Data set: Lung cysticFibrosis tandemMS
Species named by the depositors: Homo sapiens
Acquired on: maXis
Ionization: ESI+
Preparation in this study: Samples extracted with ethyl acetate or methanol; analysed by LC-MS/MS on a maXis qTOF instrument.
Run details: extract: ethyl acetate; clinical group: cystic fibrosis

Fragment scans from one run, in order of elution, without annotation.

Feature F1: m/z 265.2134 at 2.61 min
244.182 Th, 1.00
206.170 Th, 0.61
235.177 Th, 0.58
207.160 Th, 0.51
256.194 Th, 0.37
198.154 Th, 0.25
215.175 Th, 0.22
171.132 Th, 0.21
254.195 Th, 0.21
239.016 Th, 0.18
218.915 Th, 0.17
252.912 Th, 0.17
147.139 Th, 0.17
202.162 Th, 0.16
189.006 Th, 0.16
96.938 Th, 0.15
111.100 Th, 0.14
175.114 Th, 0.14

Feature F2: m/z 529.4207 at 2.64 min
276.041 Th, 1.00
488.358 Th, 0.51
414.309 Th, 0.36
440.073 Th, 0.32
436.953 Th, 0.29
376.291 Th, 0.28
412.187 Th, 0.27
430.361 Th, 0.27
482.329 Th, 0.26
358.273 Th, 0.25
105.070 Th, 0.25
375.969 Th, 0.25
296.071 Th, 0.25
119.088 Th, 0.24
168.013 Th, 0.24
210.145 Th, 0.24
324.924 Th, 0.24
413.314 Th, 0.24

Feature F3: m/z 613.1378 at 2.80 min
318.051 Th, 1.00
296.066 Th, 0.11
319.056 Th, 0.11
320.047 Th, 0.10
462.563 Th, 0.08
292.150 Th, 0.07
315.035 Th, 0.06
611.185 Th, 0.06
129.069 Th, 0.06
464.054 Th, 0.06
194.127 Th, 0.06
337.030 Th, 0.06
525.528 Th, 0.06
253.130 Th, 0.05
483.571 Th, 0.05
463.069 Th, 0.05
541.593 Th, 0.05
541.949 Th, 0.05

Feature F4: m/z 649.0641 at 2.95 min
355.984 Th, 1.00
353.987 Th, 0.56
357.982 Th, 0.27
356.982 Th, 0.23
358.993 Th, 0.17
354.987 Th, 0.12
337.973 Th, 0.12
647.053 Th, 0.11
316.233 Th, 0.10
417.182 Th, 0.10
144.086 Th, 0.10
345.210 Th, 0.10
275.042 Th, 0.10
371.922 Th, 0.09
291.053 Th, 0.09
338.958 Th, 0.09
339.288 Th, 0.08
561.067 Th, 0.08

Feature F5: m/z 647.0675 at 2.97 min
353.985 Th, 1.00
355.985 Th, 0.63
356.983 Th, 0.36
354.996 Th, 0.30
357.983 Th, 0.24
302.351 Th, 0.10
182.090 Th, 0.10
582.867 Th, 0.10
413.307 Th, 0.10
321.205 Th, 0.09
210.999 Th, 0.08
359.252 Th, 0.08
328.932 Th, 0.08
331.386 Th, 0.08
520.047 Th, 0.08
219.920 Th, 0.08
265.826 Th, 0.08
275.878 Th, 0.08

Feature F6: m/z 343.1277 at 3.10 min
327.198 Th, 1.00
240.231 Th, 0.72
283.058 Th, 0.54
222.966 Th, 0.53
277.048 Th, 0.53
112.920 Th, 0.51
229.049 Th, 0.49
244.078 Th, 0.48
314.290 Th, 0.47
106.037 Th, 0.46
216.145 Th, 0.46
238.980 Th, 0.46
257.252 Th, 0.46
295.174 Th, 0.46
323.230 Th, 0.46
285.073 Th, 0.45
310.254 Th, 0.45
281.113 Th, 0.44

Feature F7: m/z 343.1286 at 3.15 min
241.001 Th, 1.00
189.126 Th, 0.97
283.922 Th, 0.97
324.229 Th, 0.97
191.186 Th, 0.93
145.100 Th, 0.92
296.999 Th, 0.90
242.105 Th, 0.85
340.671 Th, 0.85
180.213 Th, 0.83
218.774 Th, 0.82
218.894 Th, 0.82
341.235 Th, 0.82
225.050 Th, 0.78
295.178 Th, 0.78
198.826 Th, 0.75
241.255 Th, 0.73
305.190 Th, 0.73

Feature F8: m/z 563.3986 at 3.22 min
292.130 Th, 1.00
293.134 Th, 0.25
167.091 Th, 0.08
423.160 Th, 0.08
164.918 Th, 0.08
168.088 Th, 0.08
435.158 Th, 0.08
541.264 Th, 0.08
557.233 Th, 0.08
164.997 Th, 0.08
477.296 Th, 0.08
172.907 Th, 0.08
309.067 Th, 0.08
519.901 Th, 0.08
335.240 Th, 0.08
434.087 Th, 0.08
501.326 Th, 0.07
327.011 Th, 0.07

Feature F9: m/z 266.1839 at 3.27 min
167.084 Th, 1.00
152.062 Th, 0.20
168.090 Th, 0.14
219.088 Th, 0.14
260.112 Th, 0.14
183.066 Th, 0.13
237.100 Th, 0.12
232.119 Th, 0.10
167.058 Th, 0.09
244.174 Th, 0.08
182.904 Th, 0.08
136.948 Th, 0.08
224.103 Th, 0.08
124.003 Th, 0.08
238.104 Th, 0.08
107.004 Th, 0.07
131.032 Th, 0.07
145.117 Th, 0.07

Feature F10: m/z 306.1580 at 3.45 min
275.035 Th, 1.00
158.976 Th, 0.44
230.956 Th, 0.30
291.199 Th, 0.30
218.918 Th, 0.29
272.908 Th, 0.29
212.943 Th, 0.28
258.172 Th, 0.28
272.100 Th, 0.28
277.046 Th, 0.28
197.076 Th, 0.27
205.088 Th, 0.26
222.948 Th, 0.26
151.109 Th, 0.25
276.125 Th, 0.25
168.940 Th, 0.25
235.086 Th, 0.25
280.270 Th, 0.25

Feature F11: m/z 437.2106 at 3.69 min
240.208 Th, 1.00
335.903 Th, 0.94
289.957 Th, 0.90
351.731 Th, 0.83
134.062 Th, 0.79
381.809 Th, 0.79
242.102 Th, 0.77
361.113 Th, 0.77
380.329 Th, 0.77
414.290 Th, 0.77
284.939 Th, 0.76
358.095 Th, 0.76
367.260 Th, 0.76
271.989 Th, 0.73
320.346 Th, 0.73
348.856 Th, 0.71
410.368 Th, 0.71
236.195 Th, 0.69

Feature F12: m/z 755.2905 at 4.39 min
371.030 Th, 1.00
373.028 Th, 0.27
374.036 Th, 0.14
372.035 Th, 0.12
620.943 Th, 0.09
339.288 Th, 0.09
631.478 Th, 0.09
222.017 Th, 0.08
592.789 Th, 0.08
493.239 Th, 0.08
646.671 Th, 0.07
655.336 Th, 0.07
371.746 Th, 0.07
690.289 Th, 0.07
370.715 Th, 0.07
564.796 Th, 0.07
301.207 Th, 0.06
417.122 Th, 0.06

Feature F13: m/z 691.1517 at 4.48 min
356.057 Th, 1.00
358.056 Th, 0.57
357.062 Th, 0.29
359.058 Th, 0.17
360.053 Th, 0.08
442.978 Th, 0.04
358.291 Th, 0.04
646.397 Th, 0.04

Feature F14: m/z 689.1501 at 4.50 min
356.058 Th, 1.00
358.055 Th, 0.44
357.060 Th, 0.39
359.059 Th, 0.16
360.052 Th, 0.07

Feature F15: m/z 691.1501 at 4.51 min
356.058 Th, 1.00
358.055 Th, 0.53
357.060 Th, 0.21
359.057 Th, 0.11
360.055 Th, 0.08

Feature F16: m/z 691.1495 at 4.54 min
356.059 Th, 1.00
358.056 Th, 0.48
357.062 Th, 0.25
360.051 Th, 0.11
359.058 Th, 0.10

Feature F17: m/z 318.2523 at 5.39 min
189.096 Th, 1.00
274.904 Th, 0.98
303.975 Th, 0.95
171.138 Th, 0.92
316.167 Th, 0.90
248.900 Th, 0.88
215.949 Th, 0.85
233.035 Th, 0.85
230.884 Th, 0.83
275.164 Th, 0.81
257.872 Th, 0.75
273.971 Th, 0.75
234.108 Th, 0.73
252.982 Th, 0.73
296.992 Th, 0.73
180.951 Th, 0.71
216.046 Th, 0.71
278.255 Th, 0.71

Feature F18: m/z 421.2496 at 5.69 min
321.151 Th, 1.00
369.876 Th, 0.77
165.122 Th, 0.76
334.119 Th, 0.69
419.265 Th, 0.68
400.306 Th, 0.67
149.020 Th, 0.60
337.133 Th, 0.60
323.208 Th, 0.58
405.197 Th, 0.58
360.187 Th, 0.56
400.772 Th, 0.56
258.070 Th, 0.55
360.830 Th, 0.53
215.123 Th, 0.51
146.980 Th, 0.49
322.147 Th, 0.49
292.919 Th, 0.48

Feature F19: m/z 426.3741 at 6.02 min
295.202 Th, 1.00
240.066 Th, 0.65
396.478 Th, 0.63
320.732 Th, 0.61
353.842 Th, 0.60
409.775 Th, 0.60
145.110 Th, 0.58
378.272 Th, 0.57
135.117 Th, 0.56
192.101 Th, 0.56
384.196 Th, 0.56
408.403 Th, 0.55
388.050 Th, 0.54
365.368 Th, 0.52
222.049 Th, 0.50
369.073 Th, 0.50
103.075 Th, 0.49
387.020 Th, 0.49

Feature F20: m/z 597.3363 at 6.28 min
595.378 Th, 1.00
539.391 Th, 0.25
214.117 Th, 0.14
452.822 Th, 0.13
250.173 Th, 0.12
529.360 Th, 0.12
579.136 Th, 0.12
564.465 Th, 0.11
301.138 Th, 0.11
217.147 Th, 0.10
292.154 Th, 0.10
408.930 Th, 0.10
505.017 Th, 0.10
351.866 Th, 0.10
366.010 Th, 0.10
517.985 Th, 0.10
180.959 Th, 0.10
368.141 Th, 0.10

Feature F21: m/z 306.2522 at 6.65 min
304.299 Th, 1.00
257.926 Th, 0.07
190.208 Th, 0.07
226.255 Th, 0.06
158.969 Th, 0.06
279.026 Th, 0.06
237.022 Th, 0.05
153.109 Th, 0.05
143.976 Th, 0.05
264.848 Th, 0.05
231.050 Th, 0.05
277.066 Th, 0.05
209.013 Th, 0.05
303.203 Th, 0.05
95.967 Th, 0.05
159.989 Th, 0.04
202.051 Th, 0.04

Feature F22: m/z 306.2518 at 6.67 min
304.299 Th, 1.00
149.021 Th, 0.06
289.203 Th, 0.06
221.075 Th, 0.06
276.040 Th, 0.05
154.802 Th, 0.05
303.380 Th, 0.05
278.130 Th, 0.05
265.324 Th, 0.05
106.868 Th, 0.04
151.151 Th, 0.04
266.142 Th, 0.04
269.074 Th, 0.04

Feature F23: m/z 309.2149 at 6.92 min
289.176 Th, 1.00
221.151 Th, 0.93
131.913 Th, 0.89
178.059 Th, 0.85
165.128 Th, 0.81
203.158 Th, 0.78
245.916 Th, 0.76
307.155 Th, 0.74
123.117 Th, 0.73
202.895 Th, 0.73
177.168 Th, 0.70
271.314 Th, 0.69
307.224 Th, 0.69
228.066 Th, 0.68
272.147 Th, 0.66
226.064 Th, 0.65
289.203 Th, 0.64
160.969 Th, 0.62

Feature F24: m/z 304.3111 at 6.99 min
262.010 Th, 1.00
152.118 Th, 0.94
233.759 Th, 0.94
242.926 Th, 0.91
183.934 Th, 0.89
184.890 Th, 0.85
210.090 Th, 0.82
266.898 Th, 0.80
192.940 Th, 0.79
229.086 Th, 0.71
162.891 Th, 0.67
179.882 Th, 0.67
237.875 Th, 0.64
281.875 Th, 0.64
195.249 Th, 0.62
201.870 Th, 0.56
179.149 Th, 0.55
186.878 Th, 0.53

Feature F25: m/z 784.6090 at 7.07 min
184.075 Th, 1.00
185.075 Th, 0.15
713.242 Th, 0.10
409.285 Th, 0.08
643.383 Th, 0.08
129.156 Th, 0.08
194.114 Th, 0.08
226.184 Th, 0.08
668.312 Th, 0.08
780.549 Th, 0.07
424.321 Th, 0.07
626.838 Th, 0.07
781.624 Th, 0.07
288.930 Th, 0.07
302.213 Th, 0.07
458.186 Th, 0.07
110.939 Th, 0.07
486.074 Th, 0.07

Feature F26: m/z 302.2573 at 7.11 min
300.248 Th, 1.00
279.941 Th, 0.93
243.827 Th, 0.92
206.138 Th, 0.90
234.922 Th, 0.89
220.765 Th, 0.87
298.879 Th, 0.87
121.050 Th, 0.83
230.842 Th, 0.83
113.058 Th, 0.82
215.748 Th, 0.79
295.814 Th, 0.79
127.059 Th, 0.76
239.903 Th, 0.75
298.847 Th, 0.75
299.236 Th, 0.75
160.110 Th, 0.74
244.924 Th, 0.71

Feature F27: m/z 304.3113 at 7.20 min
302.243 Th, 1.00
252.163 Th, 0.82
302.296 Th, 0.75
113.064 Th, 0.74
284.010 Th, 0.70
285.218 Th, 0.68
262.864 Th, 0.65
153.001 Th, 0.64
160.972 Th, 0.64
232.119 Th, 0.61
219.083 Th, 0.60
133.982 Th, 0.58
228.207 Th, 0.57
248.092 Th, 0.57
302.152 Th, 0.57
301.124 Th, 0.56
245.152 Th, 0.55
201.980 Th, 0.53

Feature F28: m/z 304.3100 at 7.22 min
302.246 Th, 1.00
302.143 Th, 0.30
113.059 Th, 0.27
287.892 Th, 0.26
256.175 Th, 0.23
268.907 Th, 0.22
158.896 Th, 0.20
154.029 Th, 0.19
280.877 Th, 0.19
194.988 Th, 0.18
226.896 Th, 0.18
266.161 Th, 0.18
262.042 Th, 0.18
120.041 Th, 0.18
245.114 Th, 0.17
172.863 Th, 0.16
197.049 Th, 0.16
275.033 Th, 0.16

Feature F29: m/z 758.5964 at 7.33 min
184.074 Th, 1.00
339.289 Th, 0.22
755.452 Th, 0.11
272.278 Th, 0.09
617.746 Th, 0.09
185.090 Th, 0.09
449.295 Th, 0.08
756.552 Th, 0.08
544.130 Th, 0.08
555.395 Th, 0.08
755.549 Th, 0.08
184.893 Th, 0.07
186.085 Th, 0.07
705.786 Th, 0.07
302.255 Th, 0.07
541.108 Th, 0.07
610.991 Th, 0.07
477.871 Th, 0.07

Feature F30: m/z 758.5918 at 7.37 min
184.073 Th, 1.00
339.294 Th, 0.17
756.456 Th, 0.17
755.447 Th, 0.16
155.010 Th, 0.10
646.854 Th, 0.10
124.997 Th, 0.09
137.181 Th, 0.09
251.197 Th, 0.09
294.256 Th, 0.09
456.173 Th, 0.09
226.952 Th, 0.08
415.933 Th, 0.08
340.290 Th, 0.08
438.239 Th, 0.08
453.984 Th, 0.08
549.531 Th, 0.08
415.243 Th, 0.08

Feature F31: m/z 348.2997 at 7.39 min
241.110 Th, 1.00
313.783 Th, 0.97
287.244 Th, 0.93
132.964 Th, 0.90
163.145 Th, 0.85
128.106 Th, 0.82
301.124 Th, 0.82
226.177 Th, 0.70
264.965 Th, 0.70
304.256 Th, 0.70
207.755 Th, 0.67
346.109 Th, 0.67
296.900 Th, 0.63
210.188 Th, 0.61
143.936 Th, 0.58
324.101 Th, 0.57
281.868 Th, 0.52
315.314 Th, 0.52

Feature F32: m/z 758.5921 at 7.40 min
184.074 Th, 1.00
185.077 Th, 0.24
339.287 Th, 0.20
755.447 Th, 0.16
341.292 Th, 0.13
756.443 Th, 0.12
581.644 Th, 0.11
696.467 Th, 0.11
713.767 Th, 0.11
333.302 Th, 0.11
490.143 Th, 0.11
572.316 Th, 0.11
714.150 Th, 0.10
579.822 Th, 0.10
709.861 Th, 0.10
288.919 Th, 0.10
735.240 Th, 0.09
340.326 Th, 0.09

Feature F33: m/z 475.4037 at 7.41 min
194.115 Th, 1.00
473.212 Th, 0.13
191.033 Th, 0.12
184.169 Th, 0.11
425.313 Th, 0.10
173.095 Th, 0.10
133.083 Th, 0.10
214.919 Th, 0.10
321.713 Th, 0.10
195.152 Th, 0.10
456.845 Th, 0.09
473.255 Th, 0.09
404.990 Th, 0.09
446.281 Th, 0.08
350.822 Th, 0.08
441.272 Th, 0.08
299.814 Th, 0.08
339.219 Th, 0.08

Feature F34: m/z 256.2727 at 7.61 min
155.975 Th, 1.00
167.092 Th, 0.99
228.142 Th, 0.93
219.906 Th, 0.85
213.138 Th, 0.84
254.154 Th, 0.84
186.186 Th, 0.81
114.088 Th, 0.79
181.082 Th, 0.76
205.174 Th, 0.76
237.929 Th, 0.76
211.164 Th, 0.73
133.092 Th, 0.67
102.094 Th, 0.64
158.147 Th, 0.63
198.019 Th, 0.61
196.960 Th, 0.58
231.935 Th, 0.57

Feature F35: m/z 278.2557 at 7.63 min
239.897 Th, 1.00
255.895 Th, 0.94
107.895 Th, 0.91
256.265 Th, 0.82
261.231 Th, 0.82
253.875 Th, 0.78
121.105 Th, 0.76
131.085 Th, 0.76
195.906 Th, 0.75
139.080 Th, 0.71
269.913 Th, 0.71
161.917 Th, 0.68
193.161 Th, 0.68
236.954 Th, 0.68
265.143 Th, 0.68
183.139 Th, 0.65
263.245 Th, 0.62
214.916 Th, 0.60

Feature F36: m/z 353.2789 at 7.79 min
338.346 Th, 1.00
333.254 Th, 0.48
194.115 Th, 0.45
303.310 Th, 0.40
330.196 Th, 0.38
270.875 Th, 0.35
223.903 Th, 0.33
184.018 Th, 0.32
108.058 Th, 0.30
327.667 Th, 0.30
351.259 Th, 0.29
304.254 Th, 0.27
106.067 Th, 0.26
184.080 Th, 0.26
193.009 Th, 0.26
293.216 Th, 0.26
293.254 Th, 0.26
303.186 Th, 0.26

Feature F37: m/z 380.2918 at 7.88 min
222.146 Th, 1.00
193.144 Th, 0.79
178.120 Th, 0.26
334.266 Th, 0.16
194.148 Th, 0.16
192.138 Th, 0.15
238.142 Th, 0.15
293.179 Th, 0.12
378.332 Th, 0.10
150.090 Th, 0.10
122.055 Th, 0.10
164.105 Th, 0.09
311.191 Th, 0.09
165.114 Th, 0.08
220.132 Th, 0.08
223.150 Th, 0.08
136.070 Th, 0.08
239.140 Th, 0.06

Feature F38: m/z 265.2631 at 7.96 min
247.241 Th, 1.00
135.114 Th, 0.75
149.131 Th, 0.49
177.158 Th, 0.38
109.105 Th, 0.35
209.191 Th, 0.33
262.160 Th, 0.33
95.084 Th, 0.32
221.214 Th, 0.32
106.952 Th, 0.29
125.096 Th, 0.28
203.133 Th, 0.27
153.125 Th, 0.26
123.118 Th, 0.26
133.032 Th, 0.26
248.201 Th, 0.26
111.949 Th, 0.25
202.099 Th, 0.25

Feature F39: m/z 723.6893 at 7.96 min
301.251 Th, 1.00
301.753 Th, 0.35
582.524 Th, 0.34
583.023 Th, 0.23
441.887 Th, 0.23
583.530 Th, 0.14
584.028 Th, 0.09
302.255 Th, 0.09
442.389 Th, 0.09
584.514 Th, 0.08
304.258 Th, 0.07
441.297 Th, 0.06
310.254 Th, 0.06
322.268 Th, 0.05
440.101 Th, 0.05
184.075 Th, 0.05

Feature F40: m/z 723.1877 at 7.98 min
301.252 Th, 1.00
582.523 Th, 0.77
301.754 Th, 0.43
583.022 Th, 0.38
583.525 Th, 0.27
441.890 Th, 0.27
442.390 Th, 0.25
304.258 Th, 0.17
302.257 Th, 0.11
441.296 Th, 0.09
302.759 Th, 0.09
305.261 Th, 0.08
443.391 Th, 0.08
442.897 Th, 0.08
303.248 Th, 0.07
443.887 Th, 0.07
439.890 Th, 0.07
184.077 Th, 0.06

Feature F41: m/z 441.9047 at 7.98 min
301.251 Th, 1.00
301.753 Th, 0.33
302.256 Th, 0.15
170.123 Th, 0.15
335.191 Th, 0.11
304.261 Th, 0.10
419.661 Th, 0.08
423.333 Th, 0.08
301.795 Th, 0.08
188.020 Th, 0.07
302.761 Th, 0.07
158.967 Th, 0.07
161.118 Th, 0.07
245.192 Th, 0.07
296.191 Th, 0.07
172.089 Th, 0.07
310.283 Th, 0.07
210.058 Th, 0.06

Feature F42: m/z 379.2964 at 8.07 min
293.188 Th, 1.00
376.275 Th, 0.66
377.279 Th, 0.65
377.143 Th, 0.63
326.753 Th, 0.59
337.758 Th, 0.57
253.948 Th, 0.52
311.188 Th, 0.52
377.315 Th, 0.51
307.102 Th, 0.49
131.001 Th, 0.47
171.101 Th, 0.47
255.943 Th, 0.47
294.184 Th, 0.47
168.925 Th, 0.45
321.152 Th, 0.45
211.080 Th, 0.44
338.763 Th, 0.44

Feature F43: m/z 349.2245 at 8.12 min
291.267 Th, 1.00
168.060 Th, 0.97
347.257 Th, 0.95
185.090 Th, 0.93
221.152 Th, 0.88
281.951 Th, 0.85
301.045 Th, 0.83
178.003 Th, 0.80
322.251 Th, 0.80
312.804 Th, 0.78
158.102 Th, 0.76
347.150 Th, 0.75
194.996 Th, 0.73
346.150 Th, 0.64
347.302 Th, 0.64

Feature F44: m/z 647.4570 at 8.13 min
343.193 Th, 1.00
361.205 Th, 0.22
344.197 Th, 0.18
264.275 Th, 0.06
240.033 Th, 0.05
346.201 Th, 0.05
363.153 Th, 0.05
613.761 Th, 0.05
213.033 Th, 0.05
341.928 Th, 0.04
232.134 Th, 0.04
384.226 Th, 0.04
495.385 Th, 0.04
365.223 Th, 0.04
340.234 Th, 0.04
368.349 Th, 0.04
223.870 Th, 0.04
301.152 Th, 0.04

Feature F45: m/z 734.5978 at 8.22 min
184.073 Th, 1.00
379.279 Th, 0.59
376.320 Th, 0.53
377.322 Th, 0.23
380.290 Th, 0.15
592.941 Th, 0.11
185.076 Th, 0.10
251.179 Th, 0.10
261.112 Th, 0.09
341.190 Th, 0.09
247.240 Th, 0.09
261.051 Th, 0.09
450.291 Th, 0.09
220.168 Th, 0.09
381.231 Th, 0.09
113.000 Th, 0.08
343.196 Th, 0.08
454.209 Th, 0.08

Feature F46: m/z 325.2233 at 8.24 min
246.226 Th, 1.00
148.121 Th, 0.88
135.117 Th, 0.83
201.769 Th, 0.81
155.065 Th, 0.78
196.123 Th, 0.78
225.197 Th, 0.77
253.125 Th, 0.71
139.150 Th, 0.68
197.189 Th, 0.68
143.102 Th, 0.64
226.157 Th, 0.61
161.986 Th, 0.58
323.251 Th, 0.58
255.148 Th, 0.55
179.141 Th, 0.51
264.237 Th, 0.49
309.180 Th, 0.45

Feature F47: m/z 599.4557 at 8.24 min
337.204 Th, 1.00
319.196 Th, 0.65
320.198 Th, 0.27
338.208 Th, 0.26
596.384 Th, 0.12
355.213 Th, 0.09
339.210 Th, 0.06
191.110 Th, 0.06
306.872 Th, 0.06
321.285 Th, 0.06
303.227 Th, 0.06
183.050 Th, 0.05
269.025 Th, 0.05
377.244 Th, 0.05
119.015 Th, 0.05
309.201 Th, 0.05
324.320 Th, 0.05
325.212 Th, 0.05

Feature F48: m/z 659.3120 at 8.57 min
339.288 Th, 1.00
340.288 Th, 0.71
363.227 Th, 0.20
640.321 Th, 0.15
351.236 Th, 0.15
657.376 Th, 0.14
638.286 Th, 0.13
638.321 Th, 0.13
526.209 Th, 0.13
582.241 Th, 0.12
329.257 Th, 0.11
338.025 Th, 0.11
495.257 Th, 0.11
294.929 Th, 0.11
350.703 Th, 0.11
171.141 Th, 0.11
506.553 Th, 0.11
639.315 Th, 0.11

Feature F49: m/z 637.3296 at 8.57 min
581.240 Th, 1.00
393.086 Th, 1.00
337.022 Th, 0.85
525.178 Th, 0.48
582.246 Th, 0.32
469.122 Th, 0.23
295.108 Th, 0.20
338.028 Th, 0.20
147.116 Th, 0.20
413.060 Th, 0.16
394.093 Th, 0.16
239.047 Th, 0.11
583.247 Th, 0.11
260.989 Th, 0.11
163.018 Th, 0.11
527.184 Th, 0.08
151.017 Th, 0.07
395.091 Th, 0.06

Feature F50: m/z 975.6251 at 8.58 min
659.287 Th, 1.00
660.289 Th, 0.53
339.284 Th, 0.18
340.286 Th, 0.08
661.277 Th, 0.07
662.292 Th, 0.06
337.107 Th, 0.06
678.310 Th, 0.05
643.323 Th, 0.05
351.221 Th, 0.04
632.625 Th, 0.04
660.230 Th, 0.04
147.983 Th, 0.04
415.888 Th, 0.04

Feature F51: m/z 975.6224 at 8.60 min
659.285 Th, 1.00
660.285 Th, 0.56
339.287 Th, 0.37
264.266 Th, 0.26
661.301 Th, 0.16
338.104 Th, 0.15
673.461 Th, 0.13
677.316 Th, 0.11
612.614 Th, 0.11
630.628 Th, 0.11
582.254 Th, 0.10
661.383 Th, 0.09
351.225 Th, 0.09
632.199 Th, 0.09
337.112 Th, 0.08
343.129 Th, 0.08
659.780 Th, 0.08
342.116 Th, 0.08

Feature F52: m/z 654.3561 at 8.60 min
637.302 Th, 1.00
581.245 Th, 0.50
638.310 Th, 0.48
351.228 Th, 0.39
526.180 Th, 0.32
525.181 Th, 0.29
345.208 Th, 0.21
393.085 Th, 0.19
337.024 Th, 0.18
352.226 Th, 0.16
469.117 Th, 0.16
264.264 Th, 0.16
339.284 Th, 0.14
582.241 Th, 0.14
651.386 Th, 0.13
637.399 Th, 0.12
639.304 Th, 0.11
363.223 Th, 0.10

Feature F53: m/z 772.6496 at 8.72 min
339.287 Th, 1.00
184.073 Th, 0.39
601.524 Th, 0.33
340.298 Th, 0.30
265.247 Th, 0.11
191.189 Th, 0.09
758.625 Th, 0.09
768.585 Th, 0.09
247.242 Th, 0.09
485.350 Th, 0.09
245.224 Th, 0.08
483.257 Th, 0.08
210.110 Th, 0.08
239.238 Th, 0.08
195.002 Th, 0.08
237.166 Th, 0.07
419.323 Th, 0.07
319.202 Th, 0.07

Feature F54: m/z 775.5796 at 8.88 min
339.290 Th, 1.00
184.071 Th, 0.25
773.611 Th, 0.13
340.294 Th, 0.12
773.484 Th, 0.11
138.140 Th, 0.08
421.264 Th, 0.07
554.139 Th, 0.07
125.093 Th, 0.07
121.105 Th, 0.07
341.306 Th, 0.07
772.494 Th, 0.07
179.162 Th, 0.07
601.512 Th, 0.07
580.752 Th, 0.06
140.868 Th, 0.06
363.940 Th, 0.06
345.133 Th, 0.06

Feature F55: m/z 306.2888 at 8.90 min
304.301 Th, 1.00
182.066 Th, 0.89
113.061 Th, 0.84
240.064 Th, 0.84
288.828 Th, 0.80
178.112 Th, 0.75
184.887 Th, 0.73
224.013 Th, 0.72
259.027 Th, 0.67
239.146 Th, 0.61
160.979 Th, 0.58
241.110 Th, 0.56

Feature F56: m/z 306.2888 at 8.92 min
304.298 Th, 1.00
285.302 Th, 0.19
265.175 Th, 0.17
115.018 Th, 0.16
304.135 Th, 0.16
300.279 Th, 0.15
244.088 Th, 0.15
245.205 Th, 0.15
304.262 Th, 0.15
276.893 Th, 0.14
231.931 Th, 0.14
243.920 Th, 0.14
117.997 Th, 0.14
199.171 Th, 0.14
279.036 Th, 0.14
205.930 Th, 0.13
254.884 Th, 0.13
261.926 Th, 0.12

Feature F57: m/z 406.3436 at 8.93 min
250.179 Th, 1.00
266.172 Th, 0.94
184.075 Th, 0.88
221.178 Th, 0.81
278.206 Th, 0.72
360.316 Th, 0.65
150.089 Th, 0.50
206.149 Th, 0.48
325.309 Th, 0.45
243.063 Th, 0.43
122.057 Th, 0.42
282.055 Th, 0.39
373.993 Th, 0.39
108.920 Th, 0.38
113.979 Th, 0.38
159.016 Th, 0.38
220.169 Th, 0.38
120.021 Th, 0.36

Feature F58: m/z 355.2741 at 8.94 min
218.110 Th, 1.00
110.059 Th, 0.98
208.145 Th, 0.92
294.021 Th, 0.87
332.779 Th, 0.86
335.295 Th, 0.81
121.061 Th, 0.80
333.280 Th, 0.72
266.859 Th, 0.70
353.255 Th, 0.67
263.174 Th, 0.66
218.927 Th, 0.63
310.847 Th, 0.61
336.017 Th, 0.59
333.240 Th, 0.58
316.262 Th, 0.56

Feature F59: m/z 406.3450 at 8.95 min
221.175 Th, 1.00
250.176 Th, 0.91
178.125 Th, 0.78
362.301 Th, 0.75
360.326 Th, 0.67
184.071 Th, 0.62
361.330 Th, 0.52
137.130 Th, 0.52
342.267 Th, 0.45
193.143 Th, 0.44
242.087 Th, 0.44
394.750 Th, 0.44
223.151 Th, 0.41
275.974 Th, 0.41
358.265 Th, 0.40
166.059 Th, 0.40
290.094 Th, 0.40
237.160 Th, 0.37

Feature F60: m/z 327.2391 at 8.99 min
248.245 Th, 1.00
265.254 Th, 0.57
247.236 Th, 0.42
154.132 Th, 0.37
157.123 Th, 0.32
126.099 Th, 0.30
237.181 Th, 0.30
135.118 Th, 0.29
153.131 Th, 0.28
177.163 Th, 0.28
227.205 Th, 0.28
181.165 Th, 0.27
228.869 Th, 0.26
284.292 Th, 0.26
199.168 Th, 0.25
121.098 Th, 0.24
196.178 Th, 0.24
203.913 Th, 0.23
